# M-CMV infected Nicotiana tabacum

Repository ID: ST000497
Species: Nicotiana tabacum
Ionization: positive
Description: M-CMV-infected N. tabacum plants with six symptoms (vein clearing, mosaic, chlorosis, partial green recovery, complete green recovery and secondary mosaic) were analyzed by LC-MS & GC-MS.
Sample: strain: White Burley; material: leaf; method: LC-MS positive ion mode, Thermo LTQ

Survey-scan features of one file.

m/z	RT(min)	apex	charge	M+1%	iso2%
430.4	2.82	8.1e4	1	34	-
406.1	2.82	1.1e5	1	20	13
169.1	2.83	2.4e5	-	-	-
370.1	2.83	1.5e5	1	25	6
312.2	2.84	1.0e5	-	-	-
252.0	2.85	8.3e4	1	23	-
420.2	2.86	1.5e5	1	21	-
188.1	2.87	1.5e5	1	16	-
288.1	2.88	3.6e5	1	14	5
293.2	2.88	8.4e4	1	22	-
388.3	2.89	1.5e5	1	25	27
204.1	2.90	2.4e5	-	-	-
222.1	2.90	7.7e4	-	-	-
700.1	2.90	1.1e5	1	24	11
312.1	2.91	1.4e5	1	23	13
105.8	2.91	9.5e4	-	-	-
217.2	2.92	8.6e4	-	-	-
365.1	2.95	8.6e4	1	19	-
377.3	2.96	2.8e5	1	20	5
124.1	2.97	1.2e5	-	-	-
490.8	2.99	1.9e5	1	23	5
268.1	2.99	8.6e4	1	20	-
244.1	2.99	8.5e6	1	15	-
246.1	2.99	8.1e6	1	10	1
488.8	2.99	4.7e5	1	16	-
486.8	2.99	2.4e5	1	36	-
266.1	2.99	8.2e4	1	22	-
197.1	3.03	5.8e5	-	-	-
198.1	3.03	2.1e5	-	-	-
214.0	3.03	1.1e5	-	-	-
219.1	3.03	8.5e4	-	-	-
280.1	3.03	7.4e4	1	26	13
196.1	3.04	6.4e5	-	-	-
432.3	3.04	1.7e5	1	24	-
212.9	3.04	1.2e5	-	-	-
195.2	3.04	1.1e5	-	-	-
218.1	3.04	9.7e4	-	-	-
519.1	3.04	7.5e4	-	-	-
406.1	3.05	3.3e5	1	18	7
411.4	3.05	8.3e4	1	24	-
96.1	3.06	8.3e5	-	-	-
370.0	3.08	1.5e5	1	23	7
162.1	3.09	8.9e4	-	-	-
401.0	3.10	7.6e4	-	-	-
182.1	3.11	7.6e4	-	-	-
218.1	3.12	7.3e4	-	-	-
423.3	3.14	8.0e4	1	25	-
201.2	3.15	1.5e5	-	-	-
537.2	3.16	3.0e5	1	29	9
476.4	3.16	9.6e4	1	21	-
559.4	3.16	8.6e4	1	24	9
432.2	3.17	7.5e4	-	-	-
193.1	3.19	1.3e5	1	24	-
96.0	3.20	8.2e5	-	-	-
688.3	3.21	8.3e4	1	47	9
95.5	3.21	2.2e5	-	-	-
234.1	3.22	7.1e6	1	12	2
217.2	3.22	1.4e6	1	10	2
455.0	3.22	7.1e5	1	20	4
449.7	3.22	4.4e5	1	13	-
239.1	3.22	3.7e5	1	11	-
139.1	3.22	9.5e4	-	-	-
448.7	3.22	9.3e4	-	-	-
188.2	3.25	1.7e5	-	-	-
210.2	3.25	8.1e4	-	-	-
266.1	3.26	6.5e5	1	11	-
271.2	3.26	1.3e5	1	17	-
172.2	3.27	8.8e4	-	-	-
520.5	3.28	8.2e4	1	26	-
236.1	3.30	1.3e6	1	11	3
241.1	3.30	1.3e5	-	-	-
288.3	3.32	8.8e4	-	-	-
321.1	3.33	3.9e5	1	19	4
337.9	3.33	1.8e5	1	16	-
343.2	3.33	1.6e5	1	22	-
688.3	3.35	1.1e5	1	42	14
704.2	3.35	8.1e4	1	51	14
96.1	3.36	1.0e6	-	-	-
321.1	3.39	2.8e5	1	18	-
343.2	3.39	7.5e4	1	33	-
95.6	3.40	3.3e5	-	-	-
151.1	3.45	1.4e6	1	17	2
150.1	3.45	1.5e5	-	-	-
192.1	3.46	2.4e5	1	11	-
197.1	3.46	2.1e5	-	-	-
214.0	3.46	1.8e5	1	17	-
326.1	3.52	7.5e4	-	-	-
389.4	3.55	7.2e5	-	-	-
390.4	3.55	4.5e5	1	38	7
569.5	3.55	7.4e4	1	27	-
518.1	3.57	8.0e4	1	36	-
218.2	3.57	8.3e5	1	16	-
178.1	3.57	7.5e4	-	-	-
166.1	3.59	8.9e4	-	-	-
199.1	3.59	6.9e6	1	16	2
377.7	3.59	5.8e5	-	-	-
378.8	3.59	3.5e5	1	31	-
376.3	3.59	1.3e5	-	-	-
197.2	3.60	4.2e6	-	-	-
203.1	3.60	3.9e6	-	-	-
182.1	3.60	1.6e6	1	15	-
204.1	3.60	1.1e6	1	18	-
384.0	3.60	3.8e5	1	29	8
446.0	3.60	9.0e4	-	-	-
594.2	3.60	8.1e4	-	-	-
198.1	3.60	2.5e7	-	-	-
181.2	3.60	5.9e6	-	-	-
180.2	3.60	1.2e6	-	-	-
383.0	3.60	7.0e5	-	-	-
135.1	3.60	6.3e5	-	-	-
377.3	3.60	5.7e5	-	-	-
378.1	3.60	4.2e5	-	-	-
151.1	3.60	2.5e5	-	-	-
136.1	3.60	1.8e5	-	-	-
179.3	3.60	1.7e5	-	-	-
611.0	3.60	1.0e5	-	-	-
361.9	3.60	7.5e4	-	-	-
595.1	3.60	7.4e4	-	-	-
202.2	3.61	3.6e5	-	-	-
841.4	3.63	1.7e5	1	41	13
700.2	3.64	1.2e5	1	38	15
262.3	3.64	4.3e5	1	19	4
242.0	3.64	8.2e4	1	28	-
322.2	3.66	1.0e5	1	20	-
174.1	3.66	9.1e4	-	-	-
96.0	3.68	8.6e5	-	-	-
823.3	3.69	1.2e5	1	45	15
304.1	3.72	1.1e5	-	-	-
371.0	3.75	4.3e5	1	20	4
393.4	3.75	2.2e5	1	23	-
387.9	3.75	1.7e5	1	25	-
280.1	3.76	2.5e5	1	15	6
285.2	3.77	1.0e5	1	22	-
522.4	3.78	3.0e5	-	-	-
523.4	3.78	2.3e5	1	40	15
839.2	3.78	2.3e5	1	43	12
316.0	3.82	1.3e5	1	26	9
150.0	3.83	7.6e5	-	-	-
151.1	3.83	2.5e5	-	-	-
166.9	3.83	1.9e5	-	-	-
182.0	3.83	1.5e5	-	-	-
299.1	3.83	9.1e4	-	-	-
180.0	3.84	3.2e5	-	-	-
254.0	3.86	1.8e5	1	15	-
378.2	3.86	8.5e4	-	-	-
479.3	3.90	1.4e5	1	29	8
473.9	3.91	3.4e5	1	16	-
457.1	3.91	2.1e5	1	26	9
373.1	3.91	2.1e5	1	19	-
395.3	3.91	1.3e5	1	21	-
195.1	3.91	9.6e4	-	-	-
194.1	3.92	3.1e5	-	-	-
171.2	3.92	8.8e4	-	-	-
95.7	3.93	5.1e5	-	-	-
227.9	3.93	2.8e5	1	13	-
233.2	3.93	1.1e5	-	-	-
206.1	3.96	8.9e5	1	12	3
211.1	3.96	2.4e5	-	-	-
189.0	3.96	8.3e4	-	-	-
302.2	3.99	1.3e5	-	-	-
325.3	3.99	8.4e4	-	-	-
318.9	4.00	4.2e5	-	-	-
320.1	4.00	2.0e5	1	35	12
301.2	4.00	1.9e5	-	-	-
324.3	4.00	1.8e5	-	-	-
221.9	4.01	3.7e5	1	16	-
195.1	4.01	1.6e5	-	-	-
190.1	4.01	3.1e5	1	13	-
227.2	4.01	1.7e5	-	-	-
172.2	4.01	1.5e5	-	-	-
204.1	4.01	1.3e5	-	-	-
173.1	4.01	9.0e4	-	-	-
839.9	4.01	8.2e4	-	-	-
459.2	4.05	1.1e5	1	20	-
475.8	4.06	8.0e4	-	-	-
823.3	4.06	3.8e5	1	49	11
845.5	4.06	1.5e5	1	32	14
822.6	4.06	1.2e5	-	-	-
96.7	4.08	3.6e6	-	-	-
105.8	4.11	1.0e5	-	-	-
838.2	4.11	9.4e4	-	-	-
181.1	4.12	6.0e5	-	-	-
821.2	4.12	2.9e5	1	50	-
843.4	4.12	1.2e5	1	49	-
244.1	4.12	1.1e5	1	17	-
548.2	4.18	3.8e5	1	37	11
209.0	4.18	2.1e5	-	-	-
293.9	4.18	1.1e5	-	-	-
553.4	4.18	8.9e4	1	50	-
969.1	4.18	8.9e4	1	47	-
294.1	4.18	8.5e4	-	-	-
547.5	4.18	8.0e4	-	-	-
348.2	4.19	9.7e4	1	26	-
278.2	4.20	5.8e6	1	24	3
407.3	4.21	9.1e4	1	23	12
95.6	4.22	3.8e5	-	-	-
342.2	4.22	2.1e5	1	21	-
402.1	4.22	7.9e4	1	28	-
212.1	4.22	1.6e6	1	24	3
195.1	4.22	1.9e5	-	-	-
217.1	4.22	8.4e4	-	-	-
211.3	4.23	2.4e5	-	-	-
250.1	4.23	7.5e4	1	22	-
549.2	4.27	9.0e4	1	52	18
450.3	4.28	9.1e5	1	25	6
455.4	4.28	5.5e5	1	27	4
954.5	4.28	1.6e5	1	75	-
246.3	4.32	2.4e5	1	17	4
318.1	4.32	2.2e5	1	18	6
323.2	4.32	7.7e4	-	-	-
520.1	4.32	7.5e4	1	29	-
359.3	4.34	1.2e5	1	31	-
488.1	4.34	8.2e4	1	35	-
190.0	4.35	1.4e5	-	-	-
290.3	4.35	1.3e5	1	17	-
357.3	4.36	7.2e4	-	-	-
372.1	4.37	1.9e5	1	22	8
220.1	4.38	8.2e4	1	23	-
96.0	4.41	1.0e6	-	-	-
807.4	4.45	4.5e6	1	44	13
829.5	4.45	1.1e6	1	44	15
851.4	4.46	9.0e4	1	35	22
954.5	4.48	3.0e5	1	75	26
93.0	4.49	1.2e5	-	-	-
598.3	4.49	8.2e4	1	27	-
95.6	4.50	3.7e5	-	-	-
291.2	4.51	1.0e5	1	17	-
363.4	4.51	9.1e4	1	24	-
305.3	4.51	8.8e4	1	24	12
288.1	4.52	1.2e5	-	-	-
293.2	4.53	8.8e4	-	-	-
403.3	4.54	1.1e5	1	30	9
374.1	4.55	1.7e5	1	24	-
96.1	4.56	1.3e6	-	-	-
470.2	4.57	2.5e6	1	22	5
475.3	4.57	7.7e5	1	25	8
394.3	4.57	6.6e5	1	22	4
453.4	4.57	9.8e4	1	34	-
399.3	4.58	2.3e5	1	24	6
288.1	4.60	4.7e5	1	17	6
293.2	4.60	2.2e5	1	27	-
805.4	4.61	1.6e5	1	34	11
226.1	4.62	1.1e7	1	27	4
209.2	4.62	1.2e6	-	-	-
231.2	4.62	4.5e5	-	-	-
208.2	4.62	3.7e5	-	-	-
210.2	4.62	3.5e5	1	20	-
434.9	4.62	3.3e5	1	25	7
232.2	4.62	1.6e5	1	16	-
432.3	4.62	1.5e5	-	-	-
439.1	4.62	1.0e5	1	29	-
225.3	4.63	1.2e6	-	-	-
433.4	4.63	2.7e5	-	-	-
490.2	4.64	7.5e5	1	26	8
495.3	4.64	1.3e5	1	31	-
501.5	4.66	7.7e4	-	-	-
502.2	4.66	4.6e5	1	27	7
507.5	4.66	1.9e5	1	38	11
256.1	4.66	1.0e5	1	24	-
525.5	4.66	7.4e4	1	37	-
331.1	4.67	3.7e5	-	-	-
332.1	4.67	1.7e5	-	-	-
314.2	4.67	1.4e5	-	-	-
330.3	4.67	1.2e5	-	-	-
336.3	4.67	1.0e5	-	-	-
315.2	4.67	8.4e4	-	-	-
426.2	4.68	9.9e4	1	24	-
268.3	4.68	9.1e4	-	-	-
466.0	4.69	8.1e4	1	39	21
436.3	4.70	8.8e4	1	30	-
235.2	4.71	8.4e4	-	-	-
479.3	4.71	8.8e4	-	-	-
223.1	4.73	7.4e4	-	-	-
234.1	4.74	7.2e4	-	-	-
502.1	4.75	6.4e5	1	25	5
95.7	4.75	5.5e5	-	-	-
507.5	4.75	4.3e5	1	31	7
501.5	4.75	1.1e5	-	-	-
216.0	4.77	6.8e5	1	13	4
805.4	4.77	4.6e5	1	40	12
199.0	4.77	2.6e5	-	-	-
827.5	4.77	1.4e5	1	52	22
221.2	4.77	1.2e5	1	26	-
479.4	4.78	9.2e4	1	34	-
96.2	4.80	1.1e6	-	-	-
274.4	4.80	3.5e5	1	22	2
318.5	4.81	1.5e5	1	24	-
346.2	4.82	4.0e6	1	19	3
679.0	4.82	9.1e5	1	35	10
351.3	4.82	8.4e5	1	21	4
673.7	4.82	5.0e5	-	-	-
213.1	4.82	1.8e5	-	-	-
311.2	4.82	1.2e5	1	28	-
293.3	4.82	8.7e4	1	21	-
158.1	4.83	1.7e5	-	-	-
310.2	4.83	1.2e5	-	-	-
244.2	4.85	3.7e5	1	27	5
266.2	4.85	1.1e5	1	21	15
186.2	4.88	2.0e5	1	21	-
288.4	4.88	1.5e5	1	15	12
450.2	4.88	1.4e5	1	30	-
455.4	4.88	7.7e4	1	37	-
228.2	4.88	4.0e5	1	19	-
282.3	4.88	1.6e5	1	22	-
790.4	4.90	1.2e5	1	38	-
372.0	4.91	2.8e5	1	21	-
377.4	4.91	1.4e5	1	32	-
287.2	4.92	2.0e5	-	-	-
345.4	4.92	1.3e5	-	-	-
340.2	4.92	1.1e5	1	29	-
288.3	4.93	1.9e5	1	22	-
393.4	4.94	1.1e6	1	24	5
303.2	4.94	4.5e5	1	32	-
762.9	4.94	3.4e5	-	-	-
197.1	4.94	1.4e5	-	-	-
195.2	4.94	1.0e5	-	-	-
388.1	4.95	7.8e5	1	30	5
387.4	4.95	2.4e5	-	-	-
762.3	4.95	1.5e5	-	-	-
291.3	4.95	1.4e5	1	18	-
386.7	4.95	7.9e4	-	-	-
348.2	4.95	1.1e6	1	18	3
404.1	4.95	6.3e5	1	24	5
353.5	4.95	3.9e5	-	-	-
354.3	4.95	1.6e5	-	-	-
97.8	4.95	1.4e5	-	-	-
778.9	4.95	8.7e4	-	-	-
409.3	4.95	8.2e4	1	30	-
739.5	4.95	7.7e4	1	40	-
213.0	4.95	7.6e4	-	-	-
225.2	4.96	1.0e5	-	-	-
371.3	4.96	8.8e4	-	-	-
764.1	4.96	8.8e4	-	-	-
277.3	4.97	9.1e4	-	-	-
158.2	4.98	1.2e5	-	-	-
302.4	4.98	9.2e4	-	-	-
502.2	4.99	2.6e5	1	31	-
507.4	4.99	1.8e5	1	26	-
345.4	5.01	1.0e5	-	-	-
355.5	5.02	2.5e5	-	-	-
287.2	5.03	1.1e5	-	-	-
316.5	5.03	9.9e4	-	-	-
361.4	5.04	6.3e5	1	25	5
356.1	5.04	1.3e6	1	25	4
311.2	5.04	1.6e5	-	-	-
317.4	5.05	1.3e5	-	-	-
328.2	5.06	4.3e5	1	20	-
330.3	5.06	1.3e5	-	-	-
333.3	5.07	1.8e5	1	23	-
275.2	5.08	2.3e5	1	21	13
95.5	5.09	2.8e5	-	-	-
631.4	5.09	1.9e5	1	27	11
626.2	5.09	1.7e5	1	35	10
509.5	5.10	7.8e4	1	32	-
95.8	5.11	5.1e5	-	-	-
343.3	5.11	1.8e5	-	-	-
332.1	5.12	1.3e6	1	20	3
337.3	5.12	6.8e5	-	-	-
294.2	5.13	1.0e5	-	-	-
751.1	5.13	1.0e5	-	-	-
436.4	5.13	7.7e4	-	-	-
432.1	5.13	2.5e6	1	25	5
437.4	5.13	4.7e5	1	27	5
248.1	5.13	1.6e5	-	-	-
851.0	5.13	1.2e5	-	-	-
338.1	5.14	4.6e5	1	21	-
305.3	5.14	1.9e5	1	23	-
652.2	5.14	1.7e5	1	37	19
752.0	5.14	1.7e5	1	36	-
657.5	5.14	1.3e5	1	40	-
234.0	5.14	9.3e4	-	-	-
303.3	5.15	3.3e5	-	-	-
343.4	5.15	2.8e5	1	19	-
330.3	5.15	9.7e4	-	-	-
352.2	5.15	7.6e4	-	-	-
612.3	5.15	8.6e4	1	40	12
640.2	5.16	8.6e5	1	32	9
645.4	5.16	7.1e5	1	32	10
345.4	5.18	1.6e5	-	-	-
328.2	5.18	1.5e5	-	-	-
287.2	5.19	1.6e5	1	31	-
305.3	5.19	1.4e5	-	-	-
294.2	5.20	7.7e4	-	-	-
86.8	5.20	4.4e5	-	-	-
484.2	5.20	1.5e5	1	21	-
489.4	5.20	7.4e4	1	41	-
370.1	5.21	5.5e5	1	21	-
244.1	5.21	3.6e5	1	19	-
407.5	5.21	2.2e5	1	25	-
687.4	5.21	1.7e5	1	46	18
195.1	5.21	1.2e5	-	-	-
375.4	5.21	1.1e5	-	-	-
682.2	5.21	1.0e5	-	-	-
321.3	5.21	9.2e4	-	-	-
299.3	5.22	7.6e4	-	-	-
654.2	5.22	1.7e6	1	26	7
659.5	5.22	1.1e6	1	35	-
374.2	5.22	8.6e4	-	-	-
727.2	5.23	8.5e4	1	40	-
324.4	5.24	8.2e6	1	22	3
